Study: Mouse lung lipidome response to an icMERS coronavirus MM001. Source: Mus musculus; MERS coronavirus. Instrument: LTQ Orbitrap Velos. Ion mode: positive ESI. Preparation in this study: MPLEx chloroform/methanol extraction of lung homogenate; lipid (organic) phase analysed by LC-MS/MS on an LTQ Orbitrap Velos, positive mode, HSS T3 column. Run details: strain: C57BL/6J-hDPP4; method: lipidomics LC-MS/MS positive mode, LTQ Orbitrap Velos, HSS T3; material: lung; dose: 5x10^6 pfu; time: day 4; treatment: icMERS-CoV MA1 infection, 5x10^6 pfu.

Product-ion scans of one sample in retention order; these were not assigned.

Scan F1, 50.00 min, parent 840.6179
653.7006: 11.07 | 654.6639: 15.00 | 655.6775: 100.00 | 699.4224: 3.65 | 782.8140: 5.88

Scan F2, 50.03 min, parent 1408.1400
703.7434: 82.81 | 704.7133: 100.00 | 705.6772: 30.32 | 717.7585: 3.46 | 718.8065: 5.01 | 886.8220: 59.86 | 887.8037: 84.96 | 888.7792: 31.10

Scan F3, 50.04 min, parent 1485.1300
703.7144: 52.44 | 704.7166: 5.32 | 717.7616: 3.29 | 780.7681: 7.14 | 781.7219: 9.45 | 782.7208: 73.83 | 796.8217: 7.40 | 963.8162: 7.85 | 964.9368: 17.10 | 965.7924: 100.00

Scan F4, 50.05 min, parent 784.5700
184.0551: 100.00 | 185.0397: 25.93 | 186.0717: 10.93

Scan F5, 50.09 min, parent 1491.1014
685.8241: 13.59 | 703.7566: 100.00 | 704.7512: 13.27 | 705.7908: 35.38 | 707.3887: 18.97 | 770.7837: 13.43 | 783.8297: 32.81 | 784.7548: 21.14 | 786.8851: 52.83 | 787.9653: 28.12 | 788.8087: 61.57 | 802.7328: 24.26 | 968.0441: 25.17 | 968.9948: 44.41 | 969.9373: 52.34 | 970.8872: 87.06 | 971.9847: 91.89 | 1139.1614: 12.29

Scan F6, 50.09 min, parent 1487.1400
703.7270: 34.23 | 704.7269: 34.64 | 705.7141: 8.70 | 782.7461: 46.41 | 783.7407: 60.50 | 784.7863: 16.86 | 796.6926: 4.95 | 797.7662: 8.15 | 965.7709: 56.45 | 966.7899: 100.00 | 967.7990: 26.29

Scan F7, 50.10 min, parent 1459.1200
703.7065: 47.61 | 717.7375: 3.19 | 756.6643: 70.70 | 770.6655: 7.15 | 939.7496: 100.00

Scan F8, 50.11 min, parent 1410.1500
124.9997: 5.54 | 184.0729: 100.00 | 185.0765: 20.62 | 186.0771: 11.97

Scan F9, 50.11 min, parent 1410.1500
703.7603: 38.45 | 704.7507: 87.74 | 705.7379: 100.00 | 706.7212: 51.86 | 707.6754: 9.04 | 718.7074: 3.64 | 719.7628: 4.36 | 720.8185: 3.14 | 886.7858: 15.97 | 887.8451: 55.62 | 888.8210: 78.91 | 889.7933: 66.31 | 890.8236: 13.27

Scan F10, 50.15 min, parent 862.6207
520.6512: 39.99 | 538.5541: 11.87 | 677.7233: 6.12 | 844.7592: 100.00

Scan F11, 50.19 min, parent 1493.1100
703.8219: 30.30 | 704.8788: 63.82 | 705.7939: 17.47 | 720.0016: 9.45 | 725.8556: 9.13 | 726.7571: 6.54 | 788.7373: 40.26 | 789.8512: 25.66 | 790.8407: 89.70 | 804.8683: 17.25 | 883.4537: 10.89 | 971.2365: 14.67 | 971.8593: 38.16 | 973.0022: 100.00 | 973.8269: 73.19 | 1163.1761: 7.03 | 1434.0759: 6.28 | 1474.7307: 9.47

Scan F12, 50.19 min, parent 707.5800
124.9998: 3.31 | 184.0731: 100.00 | 185.0768: 37.79 | 186.0774: 41.53 | 187.0808: 10.55

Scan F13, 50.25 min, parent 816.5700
184.0486: 20.36 | 185.0129: 3.01 | 546.5149: 3.24 | 603.7203: 3.09 | 628.6685: 4.45 | 629.7517: 33.72 | 630.7101: 25.05 | 631.6749: 100.00 | 718.7898: 11.52 | 756.5851: 7.75 | 757.6145: 6.96 | 784.7782: 6.63 | 798.8110: 9.61 | 799.8430: 5.42

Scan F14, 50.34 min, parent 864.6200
521.6974: 4.95 | 522.7677: 5.52 | 538.6384: 3.20 | 679.7452: 100.00 | 733.7998: 3.37 | 804.9631: 3.31 | 806.8076: 8.27 | 846.8086: 40.72

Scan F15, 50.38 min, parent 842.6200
184.0358: 30.76 | 454.3878: 5.77 | 524.6583: 3.57 | 572.4733: 21.83 | 623.6665: 6.93 | 654.7313: 8.26 | 655.6832: 36.96 | 656.7255: 25.63 | 657.7404: 100.00 | 658.7324: 3.70 | 744.8617: 3.96 | 757.7451: 7.45 | 782.8153: 3.41 | 783.7208: 6.21 | 784.6638: 4.33 | 806.6758: 6.27 | 824.6810: 61.52 | 825.7640: 5.98

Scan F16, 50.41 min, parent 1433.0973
703.6827: 53.12 | 717.7728: 3.75 | 730.0557: 4.41 | 730.6851: 69.24 | 744.6478: 7.09 | 912.7678: 4.08 | 913.7242: 100.00

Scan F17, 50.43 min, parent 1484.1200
703.6670: 54.15 | 704.6755: 21.44 | 780.6736: 76.90 | 781.6798: 40.01 | 794.7092: 9.59 | 795.7076: 4.83 | 963.7028: 100.00 | 964.7535: 62.79

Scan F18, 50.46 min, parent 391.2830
71.0953: 14.29 | 113.0957: 39.84 | 148.9931: 100.00 | 167.0188: 21.36 | 261.0463: 24.96 | 279.1789: 97.80 | 373.4290: 5.94

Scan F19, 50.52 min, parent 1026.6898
522.7557: 18.27 | 540.6517: 100.00 | 702.6509: 23.50 | 863.8601: 9.42 | 864.8031: 45.87 | 1008.9867: 8.72

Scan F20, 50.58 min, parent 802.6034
184.0015: 35.77 | 444.3240: 3.14 | 504.4499: 4.21 | 603.7125: 30.20 | 617.6116: 22.07 | 619.6625: 12.77 | 653.6735: 3.91 | 661.5460: 3.14 | 683.4523: 4.11 | 715.5557: 3.26 | 742.6638: 4.24 | 743.6140: 100.00 | 744.7521: 4.73 | 759.5092: 3.68 | 784.7343: 33.33 | 785.6149: 7.81

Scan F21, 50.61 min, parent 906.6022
184.1033: 23.74 | 308.0424: 8.18 | 341.1728: 17.90 | 355.1521: 23.85 | 429.2263: 57.42 | 430.1396: 9.70 | 626.4828: 9.95 | 627.7627: 12.33 | 651.7515: 7.59 | 765.6931: 7.88 | 782.8087: 7.57 | 808.5850: 7.57 | 846.7067: 18.15 | 847.7222: 14.26 | 870.8092: 11.68 | 871.8309: 8.15 | 888.7291: 100.00 | 889.7622: 25.46

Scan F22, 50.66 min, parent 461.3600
95.0856: 5.14 | 104.1068: 3.47 | 109.1004: 4.82 | 111.1157: 3.34 | 123.1168: 3.44 | 149.0230: 100.00 | 149.0603: 9.05 | 184.0736: 17.28 | 351.2052: 3.53 | 363.2060: 40.15 | 371.8952: 3.12

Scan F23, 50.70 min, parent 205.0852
92.0802: 88.76 | 94.1064: 88.48 | 107.9882: 75.12 | 117.8619: 70.56 | 133.8277: 75.88 | 201.1755: 71.92 | 205.0885: 100.00

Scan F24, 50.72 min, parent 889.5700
184.2324: 3.95 | 583.5294: 3.89 | 605.4601: 5.89 | 629.7316: 52.78 | 703.7791: 7.71 | 704.7308: 57.76 | 705.8732: 5.13 | 706.6957: 100.00 | 720.7743: 7.60 | 744.5780: 5.45 | 757.5654: 15.20 | 758.7222: 49.71 | 829.7751: 4.77 | 830.8510: 11.31 | 831.8237: 14.71 | 859.9845: 3.04 | 871.6979: 41.11 | 872.7567: 6.65

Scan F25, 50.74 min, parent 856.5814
184.0296: 100.00 | 671.7402: 6.44 | 769.6710: 3.90 | 797.6901: 5.74 | 838.7147: 20.00

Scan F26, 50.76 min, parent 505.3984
123.1614: 44.01 | 151.1310: 56.01 | 179.2048: 37.23 | 184.2372: 31.24 | 277.3237: 58.13 | 322.0065: 38.84 | 367.4282: 34.39 | 401.3719: 83.47 | 421.4869: 38.74 | 428.3696: 37.89 | 431.4382: 38.37 | 445.4559: 68.63 | 447.6725: 87.81 | 459.5315: 94.91 | 476.4734: 39.40 | 477.5530: 74.03 | 488.8102: 100.00 | 497.3247: 95.81

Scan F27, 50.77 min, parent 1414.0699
706.7732: 85.60 | 707.6489: 100.00 | 708.6102: 22.02 | 720.6939: 13.34 | 721.6840: 15.53 | 722.6785: 3.80 | 889.7401: 5.15 | 890.7495: 7.26 | 1354.1969: 3.81

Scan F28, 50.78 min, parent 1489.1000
706.6556: 76.76 | 707.6418: 26.68 | 720.7053: 11.79 | 721.7753: 4.25 | 782.7108: 100.00 | 783.6995: 38.72 | 796.7009: 15.22 | 797.7208: 5.63 | 889.7222: 3.77 | 965.7471: 6.21 | 1429.2671: 3.97 | 1430.2238: 3.43

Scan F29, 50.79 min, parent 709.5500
124.9999: 3.25 | 184.0732: 100.00 | 185.0768: 35.40 | 186.0774: 28.27 | 187.0808: 4.07

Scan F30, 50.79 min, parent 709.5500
184.0575: 100.00 | 185.0339: 37.43 | 186.0443: 21.83
